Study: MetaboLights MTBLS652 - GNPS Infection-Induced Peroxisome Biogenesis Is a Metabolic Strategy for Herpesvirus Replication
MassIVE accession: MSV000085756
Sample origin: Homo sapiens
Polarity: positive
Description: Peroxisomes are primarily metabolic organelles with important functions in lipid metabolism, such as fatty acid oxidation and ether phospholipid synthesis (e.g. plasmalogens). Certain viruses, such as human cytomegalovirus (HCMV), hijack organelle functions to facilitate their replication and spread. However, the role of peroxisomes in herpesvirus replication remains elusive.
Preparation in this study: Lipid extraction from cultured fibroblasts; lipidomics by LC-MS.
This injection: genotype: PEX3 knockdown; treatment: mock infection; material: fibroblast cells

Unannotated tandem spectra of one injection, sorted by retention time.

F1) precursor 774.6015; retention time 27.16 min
339.2431 14 / 464.0609 15 / 478.3114 67 / 492.2890 17 / 496.1926 13 / 504.1927 83 / 507.3157 8 / 510.1543 100 / 517.8722 12 / 518.4799 23 / 522.0710 29 / 524.2786 7 / 536.2340 79 / 577.4435 9 / 591.4582 46 / 605.6657 8 / 630.4646 18 / 631.3768 16 / 632.2977 84 / 633.4001 22 / 656.6381 7 / 731.2349 25

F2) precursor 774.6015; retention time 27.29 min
313.2533 18 / 362.9540 8 / 478.1283 59 / 492.2025 84 / 496.4554 25 / 503.5531 6 / 504.2206 100 / 509.9907 58 / 510.5000 45 / 518.2464 52 / 522.2423 12 / 536.1936 49 / 544.9753 9 / 591.3644 30 / 611.7166 10 / 629.9246 9 / 630.5153 13 / 631.3097 28 / 632.2584 59 / 632.9985 15 / 633.8120 6 / 731.2931 25

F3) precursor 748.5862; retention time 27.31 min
357.7034 3 / 364.2560 3 / 370.8727 3 / 464.1948 24 / 478.4189 26 / 482.2333 4 / 492.2916 40 / 496.1203 7 / 506.3813 6 / 507.1337 5 / 510.2351 26 / 524.2507 13 / 565.4495 6 / 603.1269 2 / 604.2679 33 / 605.3813 21 / 606.3027 100 / 607.3988 25 / 625.9086 2 / 705.1844 5 / 728.5332 2 / 730.3454 4

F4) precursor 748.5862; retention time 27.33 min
392.2885 1 / 450.3511 1 / 463.2937 4 / 463.8173 7 / 464.4885 3 / 478.2647 29 / 490.2017 2 / 492.1024 18 / 496.2563 3 / 506.3318 4 / 509.6622 5 / 510.2768 22 / 524.2578 6 / 565.6072 4 / 604.3356 22 / 605.4932 25 / 606.2856 100 / 607.3164 14 / 649.5065 2 / 705.1674 2 / 728.8726 2 / 730.4888 3

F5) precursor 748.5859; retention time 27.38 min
364.2041 3 / 391.9559 2 / 463.1605 7 / 463.9933 9 / 464.6985 2 / 478.2257 27 / 492.1388 28 / 496.3801 6 / 505.5247 2 / 506.2419 3 / 510.2115 35 / 524.4966 15 / 565.1940 5 / 592.3758 2 / 604.3101 27 / 605.4132 33 / 606.2924 100 / 607.3177 23 / 638.8158 4 / 729.2399 6 / 729.7908 2 / 730.7408 5

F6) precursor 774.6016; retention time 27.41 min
296.9138 3 / 436.2942 10 / 478.2543 59 / 482.1890 6 / 489.9492 31 / 492.1856 58 / 496.2350 9 / 504.1525 100 / 510.4043 38 / 518.2703 38 / 521.8801 13 / 523.9297 5 / 536.0896 39 / 591.3679 22 / 594.9412 7 / 630.2885 14 / 631.6963 26 / 632.5093 53 / 633.2589 16 / 661.3887 3 / 685.4088 5 / 731.1825 21

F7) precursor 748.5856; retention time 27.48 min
462.9236 2 / 464.2100 16 / 478.2429 25 / 492.3052 14 / 496.0981 8 / 505.5183 2 / 506.2288 2 / 507.1835 2 / 508.2895 3 / 509.1726 6 / 510.2248 28 / 524.2873 5 / 564.1736 3 / 565.4245 4 / 603.3897 3 / 604.2997 26 / 605.4099 19 / 606.3157 100 / 607.3047 7 / 659.6522 3 / 729.3143 3 / 730.4920 6

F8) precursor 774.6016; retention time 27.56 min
280.8800 11 / 477.7773 8 / 478.3467 21 / 490.2066 25 / 492.0570 35 / 495.9115 5 / 504.1501 100 / 506.1210 9 / 509.1455 7 / 510.2374 66 / 518.1476 18 / 524.1324 43 / 532.2841 6 / 536.1302 25 / 577.3744 9 / 590.9999 21 / 591.5256 18 / 606.6116 5 / 632.1675 19 / 632.8971 9 / 731.2747 16 / 756.1486 12

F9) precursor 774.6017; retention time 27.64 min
436.1058 6 / 445.2269 11 / 478.1817 50 / 478.7064 10 / 490.2295 21 / 492.3009 63 / 496.1819 12 / 504.2182 100 / 506.3721 16 / 510.0824 65 / 510.6166 5 / 518.1691 31 / 521.8601 11 / 523.8106 7 / 536.2688 40 / 577.3645 5 / 591.2416 21 / 630.6667 5 / 631.5743 15 / 632.3282 18 / 731.2157 7 / 731.7802 6

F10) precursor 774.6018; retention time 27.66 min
313.2917 12 / 322.3600 6 / 478.1925 55 / 490.1078 12 / 492.2035 55 / 496.1396 8 / 504.2323 100 / 506.2851 21 / 509.9564 50 / 510.5236 5 / 518.0052 11 / 518.5617 20 / 522.2162 15 / 524.2455 35 / 536.1320 20 / 550.3102 7 / 591.2849 43 / 595.4763 20 / 630.3935 8 / 632.1449 29 / 633.5135 11 / 731.2339 32

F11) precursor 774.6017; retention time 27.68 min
369.0508 5 / 461.9944 10 / 478.2090 22 / 490.1284 18 / 492.1588 68 / 495.9622 11 / 503.6816 15 / 504.2730 100 / 506.1945 20 / 509.7553 16 / 510.2814 87 / 518.3074 23 / 522.0895 21 / 523.9841 17 / 536.2142 50 / 549.9481 13 / 577.3505 7 / 591.3381 28 / 630.0707 5 / 631.2723 11 / 632.4899 17 / 731.1992 9

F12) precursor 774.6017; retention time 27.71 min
313.1510 6 / 365.3207 4 / 478.2898 31 / 490.3494 26 / 492.1856 32 / 496.2039 7 / 503.5553 6 / 504.1661 100 / 506.2587 13 / 510.1985 48 / 518.1582 11 / 518.6852 5 / 521.8953 7 / 522.4794 6 / 524.1619 22 / 536.2828 36 / 591.1236 17 / 630.4263 10 / 631.2565 8 / 632.3893 10 / 730.8357 8 / 731.3820 11

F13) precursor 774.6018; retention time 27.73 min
312.2055 9 / 356.7907 10 / 435.8412 9 / 478.3639 47 / 490.1184 33 / 492.1878 74 / 496.0922 25 / 504.2301 100 / 505.8662 13 / 506.6042 15 / 510.1553 94 / 518.2048 39 / 519.0736 13 / 522.1939 29 / 524.1113 53 / 535.8350 8 / 536.3899 53 / 591.4209 36 / 629.8551 9 / 631.8857 11 / 633.3812 15 / 731.1036 12

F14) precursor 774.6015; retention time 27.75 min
477.8788 10 / 478.3982 15 / 490.0421 20 / 492.2188 34 / 496.1145 10 / 496.6528 5 / 504.2364 100 / 506.3085 10 / 508.9032 5 / 510.1953 76 / 518.1380 8 / 521.8576 10 / 523.6389 9 / 524.2176 15 / 536.0087 6 / 536.5818 6 / 591.2219 17 / 612.4653 5 / 630.9641 10 / 632.3315 33 / 633.5660 14 / 731.3024 21

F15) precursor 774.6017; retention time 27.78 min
313.3013 7 / 478.1988 12 / 490.1527 21 / 492.3000 44 / 496.0355 6 / 504.1358 100 / 506.1759 15 / 507.3780 5 / 508.2237 4 / 510.2791 64 / 518.1775 17 / 518.7529 5 / 522.3229 5 / 523.7465 6 / 524.2873 21 / 536.3698 13 / 591.2256 14 / 630.1391 5 / 630.7053 9 / 632.2702 22 / 633.4770 10 / 731.1817 26

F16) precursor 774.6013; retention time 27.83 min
414.1564 7 / 463.1756 10 / 478.1920 34 / 490.3021 8 / 492.1292 33 / 496.3928 6 / 504.1705 96 / 505.5647 9 / 506.4755 4 / 509.7988 18 / 510.3149 34 / 518.1347 17 / 522.0132 24 / 524.1362 17 / 534.4856 8 / 536.2815 7 / 550.1422 8 / 590.9660 8 / 594.9512 8 / 630.3665 4 / 632.3875 38 / 731.1743 100

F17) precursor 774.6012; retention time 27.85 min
414.2858 7 / 478.3510 10 / 481.0382 10 / 490.2596 10 / 492.1307 30 / 492.7108 16 / 504.2191 41 / 506.2451 11 / 509.5811 6 / 510.2555 36 / 518.1633 9 / 521.7427 9 / 524.1300 15 / 536.2567 11 / 591.0927 8 / 630.3101 8 / 632.1566 47 / 633.3781 7 / 712.9658 7 / 730.4019 5 / 731.1904 100 / 756.2268 6

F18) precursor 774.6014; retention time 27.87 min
339.0156 4 / 356.3405 3 / 447.8076 4 / 478.0924 14 / 481.0340 7 / 490.2903 16 / 492.1623 43 / 504.1752 79 / 505.8431 7 / 510.2155 57 / 518.1424 22 / 522.4222 6 / 524.1536 9 / 536.1671 27 / 591.0028 8 / 591.5381 10 / 630.3528 8 / 631.2321 14 / 632.2580 46 / 633.3416 12 / 731.1547 100 / 756.1788 4

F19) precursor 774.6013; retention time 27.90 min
414.2836 16 / 426.0811 6 / 478.2115 6 / 489.9960 32 / 492.3521 41 / 495.9646 23 / 503.7008 8 / 504.3036 100 / 506.2957 25 / 510.1928 97 / 521.8774 5 / 524.0573 11 / 524.5901 5 / 536.3829 5 / 590.8107 9 / 591.5439 23 / 629.6105 7 / 630.2589 13 / 631.3257 10 / 632.3114 42 / 633.2669 18 / 731.1750 87

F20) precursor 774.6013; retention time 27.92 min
414.2209 3 / 463.0869 6 / 478.3269 6 / 490.2513 14 / 491.8449 12 / 492.3941 12 / 504.1583 55 / 505.9065 3 / 510.2473 52 / 518.1898 7 / 521.9816 9 / 522.5327 7 / 524.1807 8 / 536.6705 3 / 537.4443 3 / 591.1304 8 / 630.3541 17 / 631.3649 18 / 632.4048 59 / 633.9999 3 / 715.3610 2 / 731.2017 100

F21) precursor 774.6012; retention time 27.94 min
222.1479 4 / 339.2992 4 / 430.9808 5 / 463.1217 7 / 478.1579 17 / 490.2498 16 / 492.2320 51 / 504.1759 64 / 506.1440 17 / 510.1718 55 / 518.2872 22 / 522.4183 5 / 524.1105 13 / 536.2507 4 / 591.3047 27 / 630.3804 9 / 631.3197 18 / 632.2790 98 / 633.0885 29 / 633.6349 11 / 651.5651 4 / 731.1350 100

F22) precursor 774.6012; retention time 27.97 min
389.8659 4 / 414.0689 3 / 463.1022 4 / 478.2693 7 / 481.2200 3 / 489.6545 3 / 490.3694 3 / 492.1526 27 / 504.1637 45 / 506.2386 8 / 508.4883 2 / 510.2216 35 / 518.2454 9 / 522.4247 7 / 524.0300 12 / 536.1937 3 / 591.3818 4 / 630.4914 8 / 631.4759 10 / 632.2892 48 / 633.2053 8 / 731.1910 100

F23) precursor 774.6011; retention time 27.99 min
312.9719 3 / 414.2697 2 / 463.3610 3 / 478.2987 5 / 490.2277 8 / 492.2159 41 / 496.0034 2 / 504.2060 48 / 506.2116 13 / 510.1512 42 / 518.3225 5 / 522.2137 11 / 524.2023 15 / 536.2495 3 / 591.3289 10 / 595.3260 2 / 630.2719 13 / 631.3800 12 / 632.2874 60 / 633.3951 13 / 731.1741 100 / 756.2864 3

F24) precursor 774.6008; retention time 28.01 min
414.1622 9 / 463.0558 6 / 490.2255 9 / 492.1350 18 / 504.1989 63 / 506.1642 3 / 509.2680 4 / 510.0872 37 / 522.2943 7 / 524.2968 16 / 536.0253 6 / 591.1820 7 / 591.7638 5 / 609.4151 2 / 630.3623 9 / 631.3546 11 / 632.3160 71 / 633.3484 14 / 651.4087 3 / 731.0597 100 / 731.5784 14 / 756.3920 5

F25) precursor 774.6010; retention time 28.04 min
463.0513 4 / 478.0578 5 / 490.0219 9 / 492.2147 33 / 504.1573 29 / 506.1339 7 / 507.8399 4 / 510.1461 45 / 522.0766 4 / 524.3112 12 / 589.5089 3 / 591.2204 3 / 629.7776 3 / 630.6269 9 / 631.3211 9 / 632.2869 67 / 633.3253 16 / 651.4047 4 / 730.5392 3 / 731.1815 100 / 731.9513 3 / 756.7654 5

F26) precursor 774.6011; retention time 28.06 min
414.2971 3 / 463.1134 3 / 478.0658 4 / 490.1208 6 / 492.1938 25 / 504.1049 42 / 506.4182 5 / 509.4361 7 / 510.2688 24 / 518.3060 2 / 522.1209 7 / 524.1597 10 / 535.0023 2 / 591.4067 7 / 630.2961 7 / 631.2224 12 / 632.2533 79 / 633.0101 6 / 633.5450 7 / 651.2999 2 / 731.0988 100 / 757.2319 2

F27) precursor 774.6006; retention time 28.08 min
414.1736 7 / 463.0927 5 / 478.1530 3 / 481.4023 2 / 490.1551 10 / 492.2421 9 / 504.1781 25 / 504.7126 3 / 506.3357 4 / 509.5750 3 / 510.2606 13 / 518.1501 6 / 524.2704 10 / 591.3133 7 / 630.0850 4 / 630.5961 5 / 631.3495 11 / 632.3255 42 / 633.0777 11 / 633.7560 3 / 730.5850 5 / 731.3079 100

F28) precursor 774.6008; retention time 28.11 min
414.0258 6 / 463.0738 5 / 464.7516 2 / 481.1994 3 / 489.9656 5 / 490.5513 3 / 492.1892 20 / 504.2548 39 / 506.0667 4 / 509.5336 10 / 510.1996 30 / 518.2407 3 / 522.2950 2 / 524.0659 12 / 536.1653 11 / 591.5864 5 / 630.4860 12 / 631.3347 18 / 632.2638 64 / 633.3442 19 / 731.1267 100 / 731.7568 6

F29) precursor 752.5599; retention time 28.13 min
294.2218 12 / 361.1336 15 / 392.1465 100 / 611.1774 1 / 734.2638 8

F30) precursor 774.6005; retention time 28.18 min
414.0808 5 / 463.0125 8 / 478.2828 2 / 481.0979 2 / 490.1618 6 / 492.2915 14 / 504.2011 19 / 506.3061 3 / 508.2953 4 / 509.3039 3 / 510.2487 21 / 522.3419 4 / 524.1285 7 / 536.2787 3 / 591.3879 8 / 630.3406 18 / 631.3317 13 / 632.3391 58 / 633.4279 15 / 730.6504 8 / 731.2676 100 / 756.3303 2

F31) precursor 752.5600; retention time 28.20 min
294.2000 12 / 361.1353 16 / 392.1379 100 / 611.1602 1 / 734.2808 8

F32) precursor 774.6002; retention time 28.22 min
414.1352 6 / 463.1786 5 / 481.2998 1 / 490.1389 7 / 492.2456 7 / 504.1725 15 / 506.1804 2 / 508.1736 2 / 509.2517 3 / 509.8602 2 / 510.3618 12 / 522.2893 4 / 524.1589 7 / 536.3130 1 / 591.2111 5 / 630.3245 9 / 631.3565 12 / 632.3510 62 / 633.2980 10 / 651.3381 3 / 730.6355 7 / 731.2087 100

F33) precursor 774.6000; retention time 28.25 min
414.1697 5 / 463.1734 9 / 481.1205 4 / 489.9738 3 / 490.5339 2 / 492.2042 7 / 503.8814 2 / 504.4107 11 / 506.3026 3 / 509.4576 4 / 510.3199 14 / 522.1454 2 / 524.1533 5 / 536.2717 5 / 591.4557 4 / 611.0801 1 / 630.2455 11 / 631.3208 14 / 632.3350 55 / 633.2938 14 / 651.1968 1 / 731.2048 100

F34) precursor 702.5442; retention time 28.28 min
266.1896 11 / 292.2542 2 / 313.1537 6 / 339.1508 22 / 364.1135 100 / 390.1313 45 / 392.1130 4 / 684.2723 10

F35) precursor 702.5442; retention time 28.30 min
266.1819 12 / 292.1902 3 / 313.1426 6 / 339.1473 22 / 364.1237 100 / 390.1125 45 / 392.1282 4 / 684.2678 11

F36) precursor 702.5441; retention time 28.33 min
266.1856 12 / 292.1773 2 / 313.1474 5 / 339.1442 20 / 364.1269 100 / 390.1110 41 / 392.1446 4 / 684.2698 10

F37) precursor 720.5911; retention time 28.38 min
336.2543 7 / 363.0421 3 / 386.2099 3 / 464.1275 18 / 472.4561 6 / 474.3804 2 / 478.2156 32 / 479.0239 14 / 480.1085 4 / 481.6578 10 / 482.3276 100 / 537.3035 18 / 575.1218 3 / 578.3555 64 / 579.3553 37 / 601.3835 5 / 605.5770 6 / 674.3287 4 / 689.4979 6 / 701.1301 15 / 701.6451 17 / 702.4044 14

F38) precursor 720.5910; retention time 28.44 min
237.9547 4 / 289.1667 2 / 336.2050 8 / 419.2891 3 / 428.6667 2 / 464.2087 4 / 478.1406 30 / 479.4561 3 / 481.3789 5 / 482.2140 100 / 522.1893 14 / 529.7091 6 / 537.1998 25 / 565.2500 1 / 577.7055 5 / 578.3984 67 / 579.2891 46 / 626.5273 4 / 629.1667 2 / 683.2026 3 / 701.4747 45 / 702.5469 38

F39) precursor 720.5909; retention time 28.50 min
308.6667 2 / 341.0504 5 / 397.2840 5 / 417.4221 9 / 419.2089 4 / 464.2512 15 / 478.1629 9 / 481.0833 2 / 482.2715 100 / 509.0285 4 / 537.2036 13 / 537.7881 7 / 577.3132 8 / 578.3426 74 / 579.3598 30 / 603.2909 4 / 605.3029 4 / 620.3737 3 / 639.4724 5 / 692.1733 3 / 701.3269 39 / 702.2784 41

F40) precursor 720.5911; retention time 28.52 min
464.4576 3 / 478.2772 21 / 482.2739 83 / 537.2903 33 / 558.1082 4 / 561.9167 3 / 564.4642 3 / 577.3799 10 / 578.3165 36 / 579.2006 42 / 598.8571 3 / 601.2565 3 / 605.3994 10 / 608.2084 4 / 616.6270 3 / 628.4437 5 / 630.5518 3 / 656.8765 4 / 675.6190 3 / 685.2870 3 / 701.4255 100 / 702.5182 40

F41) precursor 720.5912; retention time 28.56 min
225.1226 3 / 407.3341 10 / 432.1281 4 / 437.9503 7 / 461.1145 4 / 464.2706 13 / 478.2254 30 / 479.3492 7 / 480.4460 4 / 482.2188 100 / 488.5326 4 / 515.0341 4 / 516.2028 8 / 537.3895 15 / 578.2803 61 / 579.2686 43 / 593.1152 4 / 655.5609 11 / 656.4601 3 / 701.3617 87 / 702.3888 48 / 702.9479 8

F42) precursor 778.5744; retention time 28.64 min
266.1627 1 / 294.1947 14 / 361.1711 2 / 364.0976 6 / 387.1380 29 / 390.0616 1 / 392.1276 100 / 415.1134 2 / 418.1256 13 / 593.4020 2 / 637.1407 3 / 760.2529 11

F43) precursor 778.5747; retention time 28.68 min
294.2199 14 / 361.1089 1 / 364.1103 4 / 387.1526 28 / 390.1238 1 / 392.1249 100 / 415.1614 1 / 418.1308 12 / 593.3423 2 / 637.1031 2 / 760.2655 10

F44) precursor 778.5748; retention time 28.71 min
294.2334 15 / 320.2245 1 / 361.1327 1 / 364.1032 3 / 387.1202 30 / 390.1397 1 / 392.1327 100 / 415.1326 1 / 418.1519 10 / 593.2974 1 / 637.0772 2 / 760.2404 12

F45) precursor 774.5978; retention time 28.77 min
338.1551 4 / 339.1609 17 / 414.1674 6 / 436.1775 5 / 463.0559 4 / 481.0594 3 / 490.2809 2 / 504.2493 2 / 508.4419 2 / 611.2923 2 / 631.2991 2 / 632.2108 6 / 633.2324 15 / 651.3489 4 / 731.1264 100 / 731.6562 13 / 756.1709 5

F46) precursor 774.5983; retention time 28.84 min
292.0635 1 / 338.1935 7 / 339.0987 29 / 383.1551 2 / 390.4308 2 / 414.0418 4 / 436.1523 10 / 463.1063 4 / 481.1727 5 / 490.3641 2 / 504.2295 2 / 510.1103 2 / 524.3210 3 / 618.7364 1 / 631.4020 2 / 632.3740 11 / 633.4199 13 / 651.3296 2 / 731.0931 100 / 731.6747 14 / 756.0511 4 / 756.6692 2

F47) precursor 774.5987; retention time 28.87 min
338.2243 11 / 339.1645 26 / 390.2071 1 / 414.1837 5 / 436.0267 10 / 463.2446 7 / 481.0175 1 / 490.2170 1 / 506.3171 3 / 510.2366 1 / 524.5380 1 / 631.3728 5 / 632.2795 4 / 633.3811 11 / 650.9454 3 / 731.1840 100 / 756.3022 3 / 757.0546 1 / 760.7485 1

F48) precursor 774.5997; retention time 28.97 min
338.2395 8 / 339.2115 21 / 369.4058 1 / 390.3353 1 / 414.2161 4 / 436.1576 8 / 463.0524 4 / 481.2062 2 / 504.3740 4 / 505.9480 2 / 510.4837 2 / 631.3788 1 / 633.3494 10 / 731.1642 100 / 731.7548 11 / 756.2307 6

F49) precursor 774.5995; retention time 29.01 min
338.1795 9 / 339.1625 25 / 414.1494 4 / 436.0792 13 / 463.1118 3 / 490.3238 3 / 504.2940 2 / 506.1574 1 / 510.3077 3 / 630.4573 1 / 631.3353 4 / 632.4249 4 / 633.3905 9 / 651.3915 1 / 731.1483 100 / 756.3036 3

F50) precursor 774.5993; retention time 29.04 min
338.2057 5 / 339.2359 13 / 367.3744 1 / 414.2282 7 / 436.1985 8 / 463.1031 6 / 481.0181 2 / 611.5987 1 / 631.3953 2 / 632.4902 2 / 633.3029 13 / 650.9723 2 / 731.1707 100 / 755.7686 4 / 756.4941 5

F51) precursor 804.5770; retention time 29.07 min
266.1562 2 / 364.0956 19 / 387.1158 1 / 390.2368 8 / 392.2147 3 / 415.1061 2 / 418.1858 4 / 441.1728 10 / 444.2480 8 / 605.4435 3 / 619.3018 100 / 663.3210 2 / 786.2917 6

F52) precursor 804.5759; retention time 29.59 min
294.2333 3 / 359.1801 1 / 364.1534 3 / 390.0814 3 / 392.1295 23 / 413.2017 6 / 418.1408 2 / 441.1390 1 / 444.1911 4 / 446.1414 13 / 605.3039 1 / 619.2767 100 / 663.0963 1 / 786.2750 6

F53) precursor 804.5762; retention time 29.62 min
294.1883 7 / 348.3561 1 / 359.2244 2 / 364.0864 3 / 390.0224 3 / 392.1019 36 / 413.1436 11 / 418.1805 3 / 441.1749 1 / 444.2931 3 / 446.1225 17 / 605.2988 2 / 619.2806 100 / 663.0395 2 / 786.2325 7

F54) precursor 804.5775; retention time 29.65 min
294.2778 8 / 348.1635 1 / 359.3672 1 / 364.2101 3 / 390.2060 2 / 392.1263 61 / 413.0894 15 / 415.0858 1 / 418.2566 2 / 441.1138 2 / 444.2580 4 / 446.1416 19 / 605.3815 2 / 606.3137 1 / 619.3072 100 / 663.2748 1 / 786.2230 11

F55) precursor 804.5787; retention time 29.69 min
294.1951 14 / 348.4079 2 / 364.1899 2 / 390.1429 2 / 392.1203 85 / 392.6839 1 / 413.1583 22 / 418.1432 2 / 441.3097 1 / 444.2510 4 / 446.1716 21 / 605.0703 1 / 606.4231 1 / 619.2939 100 / 663.2896 1 / 754.7702 1 / 786.2426 14

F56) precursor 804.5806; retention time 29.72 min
294.1755 17 / 348.3839 1 / 359.1560 1 / 364.1689 2 / 390.2416 3 / 392.1312 100 / 413.1758 25 / 418.2356 4 / 441.2424 1 / 444.2516 4 / 446.1504 18 / 605.3104 2 / 619.2853 95 / 663.2920 2 / 754.6191 1 / 786.2643 14

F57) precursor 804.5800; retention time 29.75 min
294.1780 13 / 348.2685 1 / 364.1019 2 / 390.1569 2 / 392.1188 100 / 413.1538 27 / 418.1718 2 / 441.1189 2 / 444.2873 3 / 446.1681 17 / 619.3028 82 / 663.3043 1 / 786.3232 12

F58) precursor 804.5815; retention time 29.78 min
294.2395 13 / 364.1049 1 / 392.1272 100 / 392.6842 1 / 412.7371 2 / 413.2554 23 / 418.1771 3 / 444.2031 1 / 446.2246 13 / 489.2226 2 / 619.3450 28 / 786.3268 17

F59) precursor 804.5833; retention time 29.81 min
294.1831 16 / 348.2837 1 / 364.1608 2 / 390.1627 2 / 391.6530 5 / 392.1616 100 / 413.1164 29 / 418.1673 3 / 444.1252 3 / 446.2027 17 / 619.2495 49 / 754.5507 1 / 786.2974 23

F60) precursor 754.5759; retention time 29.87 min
266.1666 12 / 294.2535 12 / 343.9642 6 / 363.2583 14 / 364.1112 100 / 365.2191 7 / 377.2401 3 / 390.2392 61 / 391.2256 53 / 392.1874 84 / 393.3174 14 / 394.2446 14 / 416.4599 6 / 418.1962 4 / 433.0416 3 / 500.2913 3 / 613.3417 21 / 638.6667 2 / 692.8613 4 / 694.9615 6 / 711.5339 6 / 736.4440 40

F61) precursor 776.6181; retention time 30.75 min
224.0833 3 / 414.0833 4 / 465.2500 4 / 483.0833 7 / 591.1248 10 / 606.9167 7 / 621.5410 8 / 635.2873 9 / 653.2070 13 / 732.4407 12 / 733.3290 100 / 750.1628 23 / 758.3646 9

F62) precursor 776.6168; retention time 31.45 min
392.1669 24 / 433.1138 8 / 492.1120 42 / 496.3624 7 / 507.2982 11 / 510.4551 10 / 520.0894 14 / 523.8781 28 / 524.4160 42 / 554.2159 9 / 580.3800 11 / 590.5391 8 / 591.4821 22 / 606.3770 8 / 607.3878 15 / 608.9651 7 / 632.7881 8 / 633.9991 21 / 634.6010 25 / 635.3624 42 / 733.2875 100 / 759.2995 7

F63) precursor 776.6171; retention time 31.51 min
364.3430 14 / 371.2093 6 / 392.1282 8 / 414.1376 15 / 470.1603 15 / 478.5116 11 / 492.3070 62 / 520.4643 8 / 524.3297 72 / 537.8864 9 / 547.2851 6 / 558.2173 8 / 591.2216 24 / 633.4026 17 / 634.3463 50 / 634.9528 38 / 635.5605 71 / 715.2959 5 / 733.1785 100 / 733.6937 15 / 757.7798 11 / 758.9545 10
